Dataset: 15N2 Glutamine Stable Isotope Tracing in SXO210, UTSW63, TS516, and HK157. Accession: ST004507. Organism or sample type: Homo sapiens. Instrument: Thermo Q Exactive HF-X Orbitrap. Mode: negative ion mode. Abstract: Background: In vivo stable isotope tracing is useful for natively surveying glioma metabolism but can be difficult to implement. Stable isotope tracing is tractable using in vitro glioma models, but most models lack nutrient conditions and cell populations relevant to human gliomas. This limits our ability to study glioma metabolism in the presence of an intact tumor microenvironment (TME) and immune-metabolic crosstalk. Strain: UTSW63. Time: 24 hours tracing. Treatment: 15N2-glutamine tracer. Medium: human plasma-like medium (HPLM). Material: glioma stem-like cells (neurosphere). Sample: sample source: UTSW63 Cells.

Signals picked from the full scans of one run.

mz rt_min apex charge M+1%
270.942 6.91 3.1e4 - -
263.012 6.93 1.2e5 - -
382.028 6.93 3.6e4 - -
141.028 6.93 3.2e4 - -
157.061 6.95 3.9e4 - -
336.971 6.95 3.1e4 - -
280.957 6.95 3.0e4 - -
363.906 6.97 3.1e4 - -
75.009 6.99 3.7e5 - -
116.928 6.99 5.2e4 - -
170.997 7.01 2.1e5 - -
174.077 7.03 1.6e5 - -
196.059 7.03 4.2e4 - -
155.947 7.03 3.4e4 - -
228.018 7.07 1.2e5 - -
127.015 7.07 9.4e4 - -
145.062 7.07 3.6e4 - -
278.903 7.07 3.6e4 - -
102.056 7.09 2.1e5 - -
205.052 7.10 5.1e4 - -
347.932 7.10 3.1e4 - -
116.972 7.12 5.0e5 - -
152.996 7.12 4.0e5 - -
234.999 7.12 3.8e4 - -
156.994 7.14 6.3e4 - -
196.026 7.14 4.0e4 - -
255.016 7.14 4.0e4 - -
100.985 7.14 4.0e4 - -
336.945 7.14 3.4e4 - -
294.877 7.14 3.2e4 - -
243.055 7.14 3.1e4 - -
340.924 7.14 3.0e4 - -
385.112 7.14 3.0e4 - -
141.020 7.16 7.6e4 - -
382.062 7.18 1.3e5 1 18
360.080 7.18 1.3e5 - -
256.030 7.18 8.8e4 - -
281.052 7.18 7.0e4 - -
414.010 7.18 6.8e4 - -
316.033 7.18 6.2e4 - -
300.059 7.18 5.1e4 - -
278.077 7.20 5.3e5 1 9
242.051 7.20 4.2e5 - -
254.033 7.20 3.4e5 - -
294.051 7.20 1.7e5 - -
398.036 7.20 1.4e5 - -
270.007 7.20 1.3e5 - -
373.992 7.20 9.8e4 - -
415.138 7.20 9.7e4 - -
274.051 7.20 8.0e4 - -
376.054 7.20 6.9e4 - -
480.039 7.20 6.2e4 - -
376.137 7.20 6.2e4 - -
455.995 7.20 5.0e4 - -
464.065 7.20 4.5e4 - -
181.029 7.20 4.5e4 - -
389.966 7.20 4.5e4 - -
375.989 7.20 4.3e4 - -
496.013 7.20 3.6e4 - -
352.010 7.20 3.4e4 - -
383.114 7.20 3.2e4 - -
378.134 7.22 1.1e5 - -
358.018 7.22 7.0e4 - -
152.002 7.22 6.2e4 - -
336.036 7.22 5.7e4 - -
168.948 7.22 5.1e4 - -
154.965 7.22 4.5e4 - -
171.066 7.22 4.5e4 - -
272.004 7.22 4.3e4 - -
203.023 7.22 3.9e4 - -
471.968 7.22 3.1e4 - -
181.071 7.24 4.8e5 1 5
78.959 7.24 4.0e5 - -
105.019 7.24 9.7e4 - -
219.045 7.24 6.6e4 - -
132.030 7.24 3.3e4 - -
349.947 7.24 3.1e4 - -
199.026 7.24 3.0e4 - -
217.048 7.26 2.5e5 - -
71.014 7.26 1.8e5 - -
336.887 7.26 4.9e4 - -
138.019 7.28 4.9e4 - -
153.017 7.28 4.7e4 - -
215.038 7.28 3.8e4 - -
99.045 7.28 3.4e4 - -
183.004 7.28 3.2e4 - -
214.866 7.28 3.0e4 - -
113.024 7.30 4.7e5 - -
118.969 7.30 2.1e5 - -
116.928 7.30 6.2e4 - -
174.008 7.30 4.0e4 - -
185.082 7.30 3.1e4 - -
179.056 7.32 3.9e5 - -
238.910 7.32 1.1e5 - -
214.975 7.32 9.1e4 - -
215.092 7.32 8.4e4 - -
320.913 7.32 5.8e4 - -
198.975 7.32 3.7e4 - -
112.004 7.32 3.6e4 - -
336.945 7.32 3.4e4 - -
187.097 7.34 2.0e5 - -
121.944 7.34 1.3e5 - -
132.946 7.34 1.1e5 - -
143.035 7.34 9.7e4 - -
85.029 7.34 9.6e4 - -
307.084 7.34 5.9e4 - -
254.884 7.34 4.6e4 - -
134.943 7.34 4.2e4 - -
171.031 7.34 4.2e4 - -
304.940 7.34 4.1e4 - -
240.908 7.34 3.8e4 - -
160.999 7.34 3.6e4 - -
360.906 7.34 3.2e4 - -
176.981 7.34 3.0e4 - -
239.077 7.36 1.4e5 - -
222.936 7.36 6.9e4 - -
156.965 7.36 5.0e4 - -
196.900 7.36 4.2e4 - -
212.874 7.36 4.0e4 - -
367.033 7.36 3.7e4 - -
72.993 7.38 5.7e5 - -
74.962 7.38 6.1e4 - -
95.980 7.38 6.0e4 - -
88.005 7.38 4.6e4 - -
275.046 7.38 4.2e4 - -
203.022 7.38 3.9e4 - -
316.879 7.38 3.8e4 - -
155.947 7.38 3.7e4 - -
192.958 7.38 3.0e4 - -
235.953 7.40 6.0e4 - -
101.079 7.40 4.1e4 - -
220.037 7.40 3.5e4 - -
257.036 7.42 9.9e4 - -
215.028 7.42 7.5e4 - -
132.923 7.42 7.2e4 - -
188.009 7.42 6.6e4 - -
130.051 7.44 4.3e5 - -
287.052 7.44 9.6e4 - -
115.015 7.44 8.6e4 - -
141.020 7.44 8.4e4 - -
192.988 7.44 7.3e4 - -
323.079 7.44 5.8e4 - -
310.114 7.44 5.1e4 - -
239.003 7.44 3.3e4 - -
236.105 7.44 3.2e4 - -
113.035 7.44 3.2e4 - -
197.022 7.46 1.0e5 - -
253.009 7.46 6.8e4 - -
228.965 7.46 4.2e4 - -
96.960 7.46 4.1e4 - -
231.015 7.46 3.5e4 - -
95.014 7.46 3.5e4 - -
292.072 7.47 3.0e5 - -
228.039 7.47 1.4e5 - -
294.069 7.47 1.2e5 - -
214.973 7.47 1.0e5 - -
225.976 7.47 6.0e4 - -
154.965 7.47 4.8e4 - -
137.986 7.47 4.4e4 - -
315.041 7.47 3.5e4 - -
445.123 7.47 3.4e4 - -
445.157 7.47 3.1e4 - -
319.091 7.47 3.1e4 - -
176.056 7.47 3.0e4 - -
367.105 7.49 5.8e5 1 15
283.029 7.49 4.6e5 1 8
215.039 7.49 4.0e5 - -
212.065 7.49 4.0e5 - -
361.007 7.49 3.7e5 - -
203.994 7.49 3.4e5 - -
299.087 7.49 3.2e5 - -
387.165 7.49 3.2e5 - -
112.051 7.49 2.9e5 - -
310.125 7.49 2.0e5 - -
341.072 7.49 1.9e5 - -
366.108 7.49 1.7e5 - -
357.046 7.49 1.0e5 - -
256.095 7.49 9.7e4 - -
152.996 7.49 8.6e4 - -
241.091 7.49 7.8e4 - -
324.057 7.49 6.4e4 - -
318.096 7.49 6.3e4 - -
436.165 7.49 6.2e4 - -
417.002 7.49 5.6e4 - -
365.116 7.49 5.1e4 - -
149.045 7.49 4.9e4 - -
96.020 7.49 4.1e4 - -
284.110 7.49 3.6e4 - -
152.044 7.51 4.2e5 - -
168.018 7.51 2.5e5 - -
145.999 7.51 1.3e5 - -
205.991 7.51 1.2e5 - -
282.033 7.51 1.2e5 - -
234.047 7.51 1.1e5 - -
250.021 7.51 9.8e4 - -
166.039 7.51 8.7e4 - -
320.072 7.51 7.3e4 - -
415.005 7.51 7.2e4 - -
147.996 7.51 6.6e4 - -
165.005 7.51 6.2e4 - -
